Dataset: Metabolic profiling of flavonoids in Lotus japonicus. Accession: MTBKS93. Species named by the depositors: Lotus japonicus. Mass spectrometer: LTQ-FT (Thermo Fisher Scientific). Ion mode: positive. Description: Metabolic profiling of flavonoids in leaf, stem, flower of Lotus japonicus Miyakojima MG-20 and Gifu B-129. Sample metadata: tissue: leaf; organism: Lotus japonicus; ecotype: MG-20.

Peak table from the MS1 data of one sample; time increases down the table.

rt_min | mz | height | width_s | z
29.04 | 378.620 | 1.3e4 | 20 | -
29.04 | 388.097 | 1.2e4 | 12 | -
29.04 | 391.284 | 9.7e3 | 110 | -
29.04 | 259.736 | 9.1e3 | 9 | -
29.04 | 816.985 | 8.6e3 | 20 | -
29.04 | 420.180 | 8.5e3 | 54 | -
29.08 | 1404.669 | 1.5e4 | 20 | -
29.08 | 259.732 | 9.1e3 | 15 | -
29.08 | 272.191 | 8.7e3 | 127 | -
29.08 | 375.226 | 4.6e3 | 94 | -
29.08 | 1101.754 | 4.4e3 | 21 | -
29.12 | 943.283 | 1.9e4 | 11 | -
29.12 | 948.933 | 1.1e4 | 10 | -
29.12 | 203.095 | 5.9e3 | 87 | -
29.12 | 1123.782 | 4.9e3 | 22 | -
29.17 | 224.186 | 9.4e3 | 32 | -
29.17 | 260.113 | 8.0e3 | 88 | -
29.17 | 811.385 | 4.9e3 | 24 | -
29.22 | 377.042 | 2.0e4 | 63 | -
29.22 | 573.229 | 1.9e4 | 14 | -
29.22 | 270.138 | 4.9e3 | 227 | -
29.22 | 224.734 | 3.0e3 | 47 | -
29.27 | 462.608 | 1.7e4 | 12 | -
29.27 | 454.117 | 1.5e4 | 18 | -
29.27 | 1140.614 | 6.5e3 | 15 | -
29.27 | 1101.627 | 6.5e3 | 78 | -
29.27 | 302.748 | 6.0e3 | 31 | -
29.27 | 810.376 | 5.4e3 | 29 | -
29.32 | 765.186 | 1.0e4 | 15 | -
29.32 | 541.282 | 9.2e3 | 68 | -
29.32 | 552.354 | 6.9e3 | 27 | -
29.32 | 561.865 | 5.5e3 | 41 | 2
29.37 | 374.568 | 6.8e3 | 25 | -
29.37 | 551.845 | 6.2e3 | 23 | -
29.37 | 1125.748 | 3.9e3 | 42 | -
29.42 | 378.030 | 1.8e4 | 27 | -
29.42 | 821.908 | 1.4e4 | 18 | -
29.42 | 810.878 | 5.0e3 | 72 | -
29.47 | 207.159 | 6.5e3 | 43 | -
29.47 | 270.141 | 3.9e3 | 41 | -
